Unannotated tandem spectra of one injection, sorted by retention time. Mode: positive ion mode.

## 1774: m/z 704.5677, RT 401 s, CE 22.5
184.0734|100
185.0768|7
186.0778|7

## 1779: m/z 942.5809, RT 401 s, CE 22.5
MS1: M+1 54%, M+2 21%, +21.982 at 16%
264.2686|100
520.5092|76
844.6129|28
502.4955|19
282.2796|12
682.5596|5
252.2677|5
490.4978|3
198.0215|2

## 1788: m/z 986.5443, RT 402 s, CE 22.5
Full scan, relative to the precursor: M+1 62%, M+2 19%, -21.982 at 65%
986.5436|100
620.7551|3
352.0706|3
425.9418|2

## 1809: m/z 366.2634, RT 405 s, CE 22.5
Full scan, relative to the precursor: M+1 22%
88.1121|100

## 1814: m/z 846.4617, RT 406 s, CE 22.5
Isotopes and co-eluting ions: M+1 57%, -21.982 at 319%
726.5046|100
667.4340|42
543.4380|20
146.9821|16
86.0965|6
798.5811|4
408.2235|4
86.9249|4
189.1637|4
179.8747|4
95.0161|3

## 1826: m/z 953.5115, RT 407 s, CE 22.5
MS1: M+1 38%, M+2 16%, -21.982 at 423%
286.9903|100
953.5120|94
412.1886|12
861.2589|11
317.1837|11
361.4144|10
218.0890|10
455.8520|9
631.5625|9
616.0774|9
158.1454|8

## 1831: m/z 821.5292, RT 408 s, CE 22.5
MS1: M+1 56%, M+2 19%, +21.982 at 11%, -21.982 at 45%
483.2476|100
459.2484|89
184.0737|34
385.2715|31
339.2883|29
120.9659|23
821.5264|9
728.0027|6
723.5484|6
439.2852|6
93.9224|6
363.2912|6
90.9168|5

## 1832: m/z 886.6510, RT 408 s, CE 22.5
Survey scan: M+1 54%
88.1121|100
91.2361|17
641.5907|2

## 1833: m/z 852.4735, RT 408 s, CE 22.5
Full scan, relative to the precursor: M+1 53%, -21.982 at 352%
765.4440|100
852.4760|32
756.1284|4
509.2026|4
831.1450|4
85.0500|4
544.2397|4
138.9101|3
200.2566|3
382.2528|3
105.0742|3
135.1812|3
83.9717|3
184.1076|3

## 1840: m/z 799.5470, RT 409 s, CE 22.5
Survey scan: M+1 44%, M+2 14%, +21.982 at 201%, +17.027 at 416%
339.2896|100
363.2893|97
184.0732|23
268.1889|6
271.2426|6
115.0734|5
170.1430|5
139.0456|5

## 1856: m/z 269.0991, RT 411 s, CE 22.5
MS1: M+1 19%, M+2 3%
269.0993|100
116.1435|9
149.0239|2
233.1890|2
251.2007|1
102.0456|1
78.0457|1

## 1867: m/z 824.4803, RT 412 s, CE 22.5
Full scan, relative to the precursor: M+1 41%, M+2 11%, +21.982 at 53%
726.5068|100
667.4311|63
543.4368|39
146.9818|34
184.0735|15
86.0966|13
489.9517|8
810.4203|8
305.1369|8
688.9667|8
769.6214|7
147.0385|7
94.0615|7
224.7857|6
260.2872|6

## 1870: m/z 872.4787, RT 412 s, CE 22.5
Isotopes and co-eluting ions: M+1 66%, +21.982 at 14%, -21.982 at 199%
752.5212|100
693.4385|53
223.9720|30
569.4498|25
146.9815|13
86.0966|11
475.2156|10
785.4470|9
869.1690|8
750.1024|7
691.4463|7
617.1777|7
110.1042|6

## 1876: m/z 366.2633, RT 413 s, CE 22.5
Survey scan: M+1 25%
88.1121|100
91.2353|6

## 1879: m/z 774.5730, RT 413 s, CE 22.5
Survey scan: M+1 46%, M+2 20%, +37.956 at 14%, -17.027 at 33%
184.0733|100
730.5391|19
337.2726|3
340.2921|3
339.2873|2
630.5062|2

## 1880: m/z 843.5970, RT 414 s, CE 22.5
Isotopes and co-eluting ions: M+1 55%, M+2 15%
184.0734|100
730.5369|19
91.2366|12
360.6330|3
248.4595|3
102.8875|2
70.5725|2

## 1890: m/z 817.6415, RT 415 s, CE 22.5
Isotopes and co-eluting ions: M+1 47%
184.0733|100
730.5370|14
364.2923|8
363.2878|5
704.5273|3
340.2930|3

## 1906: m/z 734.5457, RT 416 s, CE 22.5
549.4879|100
184.0733|16
185.0769|7
186.0777|6
61.0545|4
237.2210|4
239.2370|3
95.0856|3
324.2521|2
593.4506|2
313.2743|2
311.2579|2
83.0856|2
550.4897|2
81.0700|2
109.1014|2

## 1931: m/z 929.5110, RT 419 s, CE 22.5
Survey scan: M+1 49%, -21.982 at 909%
929.5140|100
286.9904|97
652.5355|17
228.2738|5
534.0045|5
616.0582|5
612.5256|5
783.4792|4
292.2384|4
212.2236|4
121.8777|3
65.0476|3
117.0684|3

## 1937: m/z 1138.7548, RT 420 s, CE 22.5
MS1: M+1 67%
563.2280|100
731.4146|85
675.3535|84
619.2897|62
729.2921|57
787.4844|29
843.5333|27
785.3473|26
219.1751|20
841.4114|10
711.2914|8
415.1765|6
259.1701|6
759.1208|6
527.2950|5
494.0441|5
91.9492|4
127.9138|4
93.9508|4

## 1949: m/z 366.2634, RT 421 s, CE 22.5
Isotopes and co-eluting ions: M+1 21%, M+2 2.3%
88.1121|100

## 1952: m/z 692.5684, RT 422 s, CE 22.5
184.0733|100
185.0770|20
186.0779|18
187.0824|3

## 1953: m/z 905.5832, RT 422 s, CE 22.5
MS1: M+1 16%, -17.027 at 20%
628.5297|100
627.5231|53
626.5234|45
340.2914|31
341.2946|18
339.2882|18
625.5200|6
635.0929|5
633.0833|5
342.2958|5
340.2516|5
900.3884|4
903.0345|4
160.8178|4
100.9851|4

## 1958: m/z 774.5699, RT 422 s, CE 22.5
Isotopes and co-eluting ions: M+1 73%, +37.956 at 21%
184.0733|100
730.5352|11
774.5625|3

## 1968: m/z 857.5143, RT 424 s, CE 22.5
184.0733|100
283.0187|26
185.0770|10
575.5032|4
857.5153|4
207.9981|3
86.0964|2

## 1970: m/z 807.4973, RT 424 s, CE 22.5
184.0734|100
207.9983|17
185.0769|10
622.4900|5
600.5007|2

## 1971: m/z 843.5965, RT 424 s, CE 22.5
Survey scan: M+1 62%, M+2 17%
184.0733|100
730.5423|23
787.3647|3
715.6486|3
326.9078|2
414.0744|2
112.9135|2

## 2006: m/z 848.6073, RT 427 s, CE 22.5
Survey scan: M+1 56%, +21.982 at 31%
250.2526|100
506.4927|73
588.5049|30
184.0736|25
223.9728|24
88.1123|20
488.4828|14
314.2774|11
534.1609|7
424.2912|7
364.6862|7
181.9456|7
238.2543|7
475.2130|6
497.8023|6
98.9762|6
369.1054|6
109.8559|6

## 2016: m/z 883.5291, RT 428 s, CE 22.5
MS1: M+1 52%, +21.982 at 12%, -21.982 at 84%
283.0187|100
184.0733|48
883.5320|17
601.5181|12
623.4980|11
283.0502|4
808.9088|3
126.9062|3
245.1276|3
350.3170|2

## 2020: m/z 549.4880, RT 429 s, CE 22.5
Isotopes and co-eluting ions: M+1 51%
549.4879|100
91.2364|58
313.2751|17
91.2302|17
387.5871|9
71.3591|9
163.5813|9
201.3289|8
102.3009|8
74.0888|7
113.4578|7
54.2138|5

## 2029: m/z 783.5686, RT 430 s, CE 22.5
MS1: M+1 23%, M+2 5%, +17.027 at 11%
184.0733|100
185.0768|20
186.0776|9
783.5695|7
207.9986|3

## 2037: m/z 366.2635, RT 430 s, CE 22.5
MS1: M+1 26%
88.1121|100
91.2344|7

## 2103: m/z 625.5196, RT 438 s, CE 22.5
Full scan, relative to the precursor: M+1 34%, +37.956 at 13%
625.5199|100
95.0856|11
81.0699|11
237.0795|8
339.2906|8
105.0639|8
60.0166|6

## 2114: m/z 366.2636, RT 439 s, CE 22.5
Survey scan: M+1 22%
88.1121|100
91.2366|3

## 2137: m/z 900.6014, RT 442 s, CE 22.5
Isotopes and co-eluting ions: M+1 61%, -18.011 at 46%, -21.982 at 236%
900.6020|100
100.0683|4
184.0742|2
167.1226|1
117.8740|1
337.9126|1

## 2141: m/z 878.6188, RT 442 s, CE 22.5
601.5193|100
264.2683|28
518.4933|25
536.5041|24
506.4922|7
252.2677|5
339.2901|5
341.3048|5
860.6080|4
520.5101|3
95.0856|3
282.2787|2
313.2729|2
109.1013|2
272.2593|2

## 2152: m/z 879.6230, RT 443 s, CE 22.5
602.5224|100
264.2683|34
537.5070|33
519.4966|33
601.5190|22
265.2725|18
536.5037|17
518.4932|14
507.4980|9
861.6131|7
272.2589|6
252.2683|6
506.4963|5
66.9474|4
521.5123|4
341.3052|4
253.2719|3
95.0857|3

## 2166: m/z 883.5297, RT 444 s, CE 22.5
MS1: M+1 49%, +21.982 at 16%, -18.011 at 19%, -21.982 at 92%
283.0189|100
184.0734|55
883.5334|28
623.4968|20
601.5176|14
185.0774|4
163.9945|3
791.5519|3
95.0855|3
699.0656|3
86.0282|2
234.9745|2
255.8949|2
218.8119|2

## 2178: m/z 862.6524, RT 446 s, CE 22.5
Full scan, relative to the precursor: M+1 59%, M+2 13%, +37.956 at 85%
88.1121|100
602.5231|19
677.5452|6
340.2923|2
601.5179|2

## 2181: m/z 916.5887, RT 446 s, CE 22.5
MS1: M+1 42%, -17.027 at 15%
639.5347|100
353.3045|14
71.0594|5
265.2522|4

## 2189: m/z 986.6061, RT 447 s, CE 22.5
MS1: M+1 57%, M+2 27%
564.5355|100
546.5245|96
264.2689|66
888.6406|31
236.2374|25
534.5223|25
548.5363|9
791.5280|5
624.2631|5
718.1325|5
148.1243|4
88.0350|4
76.0050|4
102.0163|4

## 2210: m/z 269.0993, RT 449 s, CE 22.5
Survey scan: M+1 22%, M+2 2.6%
269.0992|100
116.1431|2
235.8276|1
177.9032|1
138.9135|1
183.1641|1
64.0908|1

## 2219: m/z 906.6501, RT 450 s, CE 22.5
629.5410|100
628.5373|33
808.4857|20
546.5241|17
627.5356|17
564.5336|14
264.2687|12
236.2374|7
534.5249|6
95.0857|4
69.9495|4
888.6349|3
81.0698|3
339.2883|3

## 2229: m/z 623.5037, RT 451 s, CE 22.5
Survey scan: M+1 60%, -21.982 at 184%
623.4980|100
339.2904|76
617.2833|21
219.2283|20
526.3633|20
534.2052|19
67.0545|15

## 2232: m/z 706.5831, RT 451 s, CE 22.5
184.0733|100
185.0768|14
186.0777|10

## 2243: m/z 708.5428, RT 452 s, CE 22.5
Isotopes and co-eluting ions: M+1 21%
184.0733|100
185.0770|36
186.0778|32
187.0804|9
708.5466|7

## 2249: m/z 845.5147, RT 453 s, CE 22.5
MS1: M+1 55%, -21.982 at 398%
184.0734|100
666.4838|53
725.5619|51
185.0775|9
542.4897|9
86.0966|9
651.3226|6
562.6620|6
190.8781|5

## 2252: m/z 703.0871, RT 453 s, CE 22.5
184.0733|100

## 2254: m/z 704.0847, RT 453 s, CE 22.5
184.0733|100
185.0768|3

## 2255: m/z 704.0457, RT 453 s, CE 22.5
184.0732|100
185.0767|3

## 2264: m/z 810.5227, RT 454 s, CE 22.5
184.0733|100
185.0770|30
186.0777|24
625.5175|10
187.0806|4
86.0964|3

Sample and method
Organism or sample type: Homo sapiens
Instrument: Thermo Q Exactive Orbitrap
Strain: HepG2
Material: HepG2 cells
Time: 24 h
Treatment: untreated control
Method: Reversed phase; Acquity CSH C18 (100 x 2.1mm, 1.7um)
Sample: variable: Control
Dataset: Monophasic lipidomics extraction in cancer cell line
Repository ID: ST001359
